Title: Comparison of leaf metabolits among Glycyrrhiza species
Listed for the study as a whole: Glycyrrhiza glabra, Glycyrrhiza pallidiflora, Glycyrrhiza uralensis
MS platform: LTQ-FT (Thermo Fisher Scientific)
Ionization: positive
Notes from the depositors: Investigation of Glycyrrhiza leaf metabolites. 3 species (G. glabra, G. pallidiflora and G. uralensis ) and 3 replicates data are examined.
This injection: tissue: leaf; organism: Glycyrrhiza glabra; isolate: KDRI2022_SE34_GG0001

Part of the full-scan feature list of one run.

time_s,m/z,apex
2101,303.123,2.8e4
2103,491.155,7.0e4
2103,521.129,6.5e4
2103,254.578,5.8e4
2103,535.145,5.5e4
2103,263.098,5.1e4
2103,751.245,5.0e4
2103,1035.328,4.8e4
2103,931.382,4.6e4
2103,528.139,4.0e4
2103,254.582,3.8e4
2103,263.100,2.7e4
2104,463.124,5.6e4
2104,641.208,4.3e4
2104,263.598,3.2e4
2105,953.364,1.2e5
2105,663.229,6.0e4
2105,440.236,5.5e4
2105,948.385,5.3e4
2105,867.422,4.0e4
2105,948.349,3.9e4
2105,1207.576,3.5e4
2105,423.223,3.3e4
2105,953.305,2.4e4
2107,461.239,1.3e5
2107,478.265,8.8e4
2107,483.220,8.1e4
2107,465.103,4.6e4
2107,477.212,3.5e4
2107,986.425,3.4e4
2107,445.191,2.7e4
2108,1237.622,1.3e5
2108,1012.455,3.3e4
2108,580.254,3.0e4
2108,1044.410,2.4e4
2110,235.181,1.3e5
2110,761.266,3.9e4
2110,652.224,3.9e4
2110,778.293,3.4e4
2112,583.180,1.1e5
2112,583.194,7.5e4
2112,548.190,4.3e4
2112,291.595,3.2e4
2112,1056.357,2.8e4
2113,531.171,1.2e5
2113,605.185,7.8e4
2113,565.119,6.9e4
2113,548.177,5.5e4
2113,513.161,5.0e4
2113,373.183,4.3e4
2113,291.601,3.6e4
2113,469.354,2.8e4
2113,447.092,2.6e4
2115,753.261,5.1e4
2115,503.119,3.2e4
2115,368.228,2.5e4
2116,565.322,1.2e5
2116,1091.565,4.5e4
2116,587.295,4.3e4
2116,377.042,4.2e4
2116,529.301,3.4e4
2116,547.312,3.2e4
2116,573.197,2.5e4
2118,465.137,4.8e4
2118,460.182,4.6e4
2120,1323.623,8.0e4
2120,1019.304,3.8e4
2120,541.096,3.0e4
2120,449.108,2.6e4
2121,676.218,1.1e5
2121,561.216,7.7e4
2121,707.204,7.3e4
2121,380.032,5.7e4
2121,973.502,5.4e4
2121,519.096,4.6e4
2121,1088.421,4.0e4
2121,535.109,3.7e4
2121,667.260,3.3e4
2121,674.202,3.3e4
2121,825.284,3.1e4
2121,1071.392,3.0e4
2121,909.301,2.6e4
2123,481.205,1.2e5
2123,556.260,1.1e5
2123,440.249,8.9e4
2123,615.205,6.7e4
2123,1004.362,5.6e4
2123,459.208,4.8e4
2123,459.218,4.2e4
2123,476.249,4.1e4
2123,1009.317,3.8e4
2123,987.336,3.2e4
2123,537.124,2.8e4
2123,481.189,2.8e4
2124,593.223,1.3e5
2124,742.293,1.0e5
2124,563.213,9.2e4
2124,1060.475,7.8e4
2124,575.213,7.1e4
2124,975.518,6.9e4
2124,747.248,5.5e4
2124,904.346,4.2e4
2124,275.053,3.3e4
2124,513.161,3.3e4
2124,610.226,3.1e4
2124,742.280,2.9e4
2126,548.198,8.9e4
2126,1028.450,6.8e4
2126,543.082,4.5e4
2126,1177.566,3.5e4
2126,379.039,3.3e4
2126,725.266,3.2e4
2128,580.239,1.0e5
2128,1016.326,6.3e4
2128,380.032,6.0e4
2128,837.246,5.7e4
2128,585.195,5.6e4
2128,376.029,5.6e4
2128,773.230,4.1e4
2128,447.092,4.1e4
2130,524.108,7.9e4
2130,241.130,6.8e4
2130,545.202,6.7e4
2130,309.998,5.1e4
2130,739.280,5.0e4
2130,243.608,4.8e4
2130,755.245,3.8e4
2130,630.190,3.5e4
2130,270.097,3.4e4
2130,549.098,3.2e4
2130,243.607,2.7e4
2131,465.219,1.3e5
2131,487.223,1.1e5
2131,991.474,8.8e4
2131,482.268,7.6e4
2131,522.161,6.7e4
2131,447.218,4.8e4
2131,779.180,4.7e4
2131,377.042,4.6e4
2131,447.209,4.3e4
2131,1031.246,3.3e4
2131,441.172,2.5e4
2133,505.265,1.2e5
2133,522.284,1.1e5
2133,749.230,8.7e4
2133,795.146,6.9e4
2133,263.623,5.6e4
2133,1047.340,5.6e4
2133,1047.210,5.3e4
2133,263.618,4.8e4
2133,487.254,4.3e4
2133,261.146,4.1e4
2133,363.181,3.1e4
2133,398.076,3.1e4
2133,650.140,3.0e4
2135,436.218,1.2e5
2135,441.246,7.5e4
2135,380.207,4.0e4
2135,385.163,2.8e4
2136,419.192,1.0e5
2136,571.106,9.5e4
2136,634.243,6.5e4
2136,1251.639,5.3e4
2136,519.187,4.1e4
2136,441.160,3.1e4
2138,605.281,1.4e5
2138,481.205,9.1e4
2138,632.228,7.2e4
2138,896.357,7.1e4
2138,664.254,5.1e4
2138,861.319,4.7e4
2138,666.334,3.8e4
2138,459.209,3.3e4
2138,434.275,3.1e4
2138,1112.544,2.5e4
2139,640.318,1.2e5
2139,623.292,5.1e4
2139,476.250,5.0e4
2139,645.246,3.6e4
2139,671.289,2.5e4
2141,821.251,2.5e4
2141,519.114,2.4e4
2142,517.171,5.1e4
2142,668.165,3.2e4
2142,1102.327,2.6e4
2144,1237.622,4.5e4
2144,533.129,4.4e4
2144,560.234,4.3e4
2144,525.231,3.6e4
2144,842.309,3.1e4
2144,847.266,3.0e4
2144,520.276,2.9e4
2145,836.256,5.3e4
2147,417.118,1.2e5
2147,742.293,1.1e5
2147,833.249,1.0e5
2147,563.213,9.8e4
2147,635.219,7.2e4
2147,725.266,6.8e4
2147,811.251,6.5e4
2147,747.248,5.8e4
2147,811.224,5.7e4
2147,828.276,5.2e4
2147,828.248,4.4e4
2147,812.299,4.3e4
2147,823.340,2.5e4
2149,487.215,1.1e5
2149,482.260,7.5e4
2149,840.366,5.1e4
2149,1004.361,3.7e4
2149,755.407,2.8e4
2151,441.246,2.5e4
2152,1337.399,1.3e5
2152,589.192,9.7e4
2152,334.594,8.7e4
2152,691.154,6.6e4
2152,521.129,6.6e4
2152,334.602,6.4e4
2152,334.599,5.3e4
2152,1359.380,3.9e4
2152,751.232,3.5e4
2152,751.209,3.4e4
2152,334.606,3.2e4
2152,688.177,2.6e4
2152,1337.637,2.4e4
2154,691.174,6.3e4
2154,611.364,3.3e4
2154,1144.409,2.8e4
2155,598.344,6.6e4
2155,463.158,6.0e4
2155,753.262,5.0e4
2155,549.104,4.7e4
2155,581.317,4.2e4
2155,458.203,3.5e4
2155,433.100,3.2e4
2157,603.299,6.6e4
2157,642.261,5.4e4
2157,647.216,4.9e4
2157,455.095,2.8e4
2158,635.237,7.8e4
2158,919.287,3.4e4
2158,317.624,2.7e4
2158,317.616,2.4e4
2159,1058.409,7.6e4
2159,897.304,7.4e4
2159,1041.383,5.2e4
2159,648.223,4.7e4
2159,835.184,2.8e4
2159,735.214,2.6e4
2159,835.213,2.6e4
2159,1105.501,2.6e4
2161,413.178,7.3e4
2161,496.239,3.1e4
2162,510.191,1.2e5
2162,408.223,7.7e4
2162,1119.559,4.9e4
2162,1019.376,4.0e4
2162,752.335,2.4e4
2164,926.309,8.5e4
2164,380.032,7.6e4
2164,821.251,6.4e4
2164,926.345,6.2e4
2164,909.286,5.9e4
2164,897.282,4.8e4
2164,931.265,4.1e4
2164,525.230,3.9e4
2164,606.349,2.4e4
2167,833.249,1.3e5
2167,632.228,6.4e4
2167,828.248,4.7e4
2167,811.251,4.6e4
2167,828.276,4.2e4
2167,466.264,3.8e4
2167,751.232,3.8e4
2167,355.118,3.4e4
2167,643.276,3.2e4
2169,487.158,1.3e5
2169,768.272,9.7e4
2169,235.177,7.6e4
2169,589.192,5.5e4
2169,751.208,4.0e4
2169,1249.622,3.2e4
2169,482.187,3.0e4
2169,609.349,3.0e4
2169,482.196,2.9e4
2169,236.184,2.7e4
2171,983.305,1.2e5
2171,1135.554,9.3e4
2171,718.301,8.8e4
2171,471.220,8.6e4
2171,308.001,6.0e4
2171,631.276,4.1e4
2173,1063.365,7.0e4
2173,487.246,3.8e4
2173,553.192,3.7e4
2173,837.199,3.5e4
2175,879.330,1.2e5
2175,522.301,5.7e4
2175,376.035,5.1e4
2175,261.145,4.6e4
2175,1191.581,4.0e4
2175,431.228,3.8e4
2175,593.223,3.7e4
2175,610.250,3.5e4
2175,837.229,3.4e4
2175,378.032,3.2e4
2175,505.274,3.1e4
2175,1393.665,2.9e4
2175,243.626,2.8e4
2175,380.022,2.6e4
2175,879.278,2.5e4
2175,527.264,2.4e4
2177,522.284,1.4e5
2177,487.238,1.3e5
2177,355.118,9.5e4
2177,263.623,9.4e4
2177,505.247,9.0e4
2177,505.258,8.3e4
2177,263.618,8.1e4
2177,466.265,8.1e4
2177,309.998,5.4e4
2177,697.336,5.2e4
2177,378.025,4.7e4
2177,263.626,4.0e4
2177,243.623,3.9e4
2177,221.190,3.7e4
2177,252.632,3.7e4
2177,243.628,3.7e4
2177,469.244,3.5e4
2178,477.233,4.5e4
2178,520.276,3.6e4
2178,1030.357,2.7e4
2178,499.215,2.5e4
2180,823.267,7.2e4
2180,1259.462,3.0e4
2180,959.524,2.5e4
2181,721.220,1.4e5
2181,380.032,7.9e4
2181,700.290,7.0e4
2181,772.231,6.9e4
2181,378.101,4.7e4
2181,690.270,2.8e4
2181,755.239,2.6e4
2181,331.120,2.5e4
2183,662.209,1.2e5
2183,377.599,1.0e5
2183,377.607,7.6e4
2183,690.234,7.3e4
2183,377.585,6.3e4
2183,777.146,6.1e4
2183,251.730,5.8e4
2183,774.178,5.4e4
2183,377.588,4.6e4
2183,1416.436,4.6e4
2183,251.739,4.5e4
2183,1144.409,4.1e4
2183,397.079,3.8e4
2183,377.611,3.6e4
2183,251.732,3.3e4
2183,585.161,2.8e4
2183,331.111,2.7e4
2183,778.175,2.7e4
2183,251.727,2.6e4
2185,519.114,1.3e5
2185,737.193,4.4e4
2185,377.596,4.3e4
2185,531.150,2.6e4
2186,756.308,9.4e4
2186,378.093,6.8e4
2186,577.228,6.6e4
2186,634.216,2.5e4
2186,756.294,2.5e4
2188,768.272,9.5e4
2188,751.246,9.3e4
2188,773.229,4.3e4
2188,1363.653,2.7e4
2188,768.258,2.7e4
2188,589.192,2.6e4
2188,751.232,2.4e4
2190,1089.549,4.0e4
2190,827.444,4.0e4
2191,527.228,8.9e4
2191,487.238,7.1e4
2191,859.229,6.0e4
2191,837.200,5.6e4
2191,837.229,5.1e4
2191,505.247,4.8e4
2191,263.623,3.5e4
2191,854.255,3.0e4
2191,854.224,3.0e4
2191,469.243,2.7e4
2191,263.618,2.6e4
2191,392.192,2.6e4
2191,571.181,2.5e4
2191,252.632,2.4e4
2193,571.312,4.2e4
2193,441.173,2.7e4
2193,606.349,2.5e4
2193,585.289,2.5e4
2195,605.187,1.0e5
